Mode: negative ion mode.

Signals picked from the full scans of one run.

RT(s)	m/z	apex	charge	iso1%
59	143.000	3.3e1	-	-
60	436.043	7.9e1	-	-
60	612.942	4.2e1	-	-
60	566.049	9.1e1	-	-
60	602.999	5.5e1	-	-
60	133.014	5.0e1	-	-
61	247.845	5.0e1	-	-
64	791.039	2.4e2	-	-
64	248.850	4.1e1	-	-
65	793.042	7.6e1	-	-
66	424.027	5.2e1	-	-
66	436.036	4.2e1	-	-
66	286.808	3.7e1	-	-
66	137.009	3.5e1	-	-
68	137.008	4.8e1	-	-
77	424.022	4.9e2	-	-
77	423.028	4.4e2	-	-
77	557.945	5.6e1	1	24
77	426.023	3.8e1	-	-
77	885.015	3.4e1	-	-
78	297.119	4.0e1	-	-
79	643.172	3.8e1	-	-
86	358.986	1.8e2	-	-
86	668.066	4.6e1	-	-
86	338.065	6.5e1	-	-
87	288.067	9.5e1	-	-
87	308.075	7.3e1	-	-
87	651.111	6.7e1	-	-
87	330.031	4.7e1	-	-
87	314.996	3.8e1	-	-
87	230.953	3.4e1	-	-
88	272.088	2.4e2	1	16
88	359.995	1.8e2	1	25
88	540.059	6.3e1	-	-
88	179.047	6.2e1	-	-
88	669.089	4.7e1	-	-
88	306.072	8.3e2	-	-
88	143.046	1.0e2	-	-
88	128.034	8.7e1	-	-
88	669.073	6.2e1	1	25
89	666.069	2.1e2	1	67
89	358.989	2.0e2	-	-
89	254.078	1.5e2	-	-
89	307.080	1.5e2	-	-
89	344.030	1.3e2	-	-
89	210.086	8.5e1	1	14
89	360.990	3.5e1	-	-
90	969.183	4.5e1	1	24
91	376.037	4.7e1	-	-
93	540.051	3.4e2	1	19
98	438.037	3.3e1	-	-
99	436.040	1.6e2	-	-
101	128.034	6.6e1	-	-
102	358.027	7.8e1	-	-
109	188.056	3.5e1	-	-
110	330.119	1.3e2	-	-
112	763.212	7.9e1	-	-
114	611.140	3.5e2	-	-
114	180.067	5.7e1	-	-
114	664.056	5.3e1	-	-
114	613.144	5.0e1	-	-
119	515.161	1.3e2	-	-
119	763.215	8.1e1	1	28
119	516.155	3.3e1	-	-
121	647.204	8.7e1	-	-
121	450.056	6.1e1	-	-
121	648.198	3.8e1	-	-
124	685.179	7.3e1	-	-
126	645.187	5.8e1	-	-
128	137.008	4.7e1	-	-
134	500.141	7.9e1	1	19
138	309.112	3.3e1	-	-
139	536.108	9.2e2	1	25
139	589.020	7.6e1	-	-
140	536.105	8.7e2	1	27
144	464.071	1.7e2	-	-
144	481.059	5.2e1	-	-
145	224.058	9.4e1	-	-
146	208.061	7.6e1	-	-
147	341.092	1.1e2	-	-
148	137.010	4.9e1	-	-
153	431.995	4.1e1	-	-
155	164.068	5.5e1	-	-
155	408.026	4.7e2	1	13
155	407.032	4.1e2	-	-
155	422.023	3.6e2	1	17
155	479.039	8.9e1	-	-
155	477.027	7.0e1	-	-
156	463.042	7.8e1	-	-
159	382.101	4.9e1	-	-
160	315.069	6.3e1	-	-
161	374.058	2.3e2	-	-
161	322.094	1.2e2	-	-
163	137.009	4.8e1	-	-
171	403.999	4.1e1	-	-
172	478.083	1.2e3	1	19
172	577.004	4.1e1	-	-
177	568.083	3.3e1	-	-
179	727.193	2.0e2	-	-
184	137.008	4.3e1	-	-
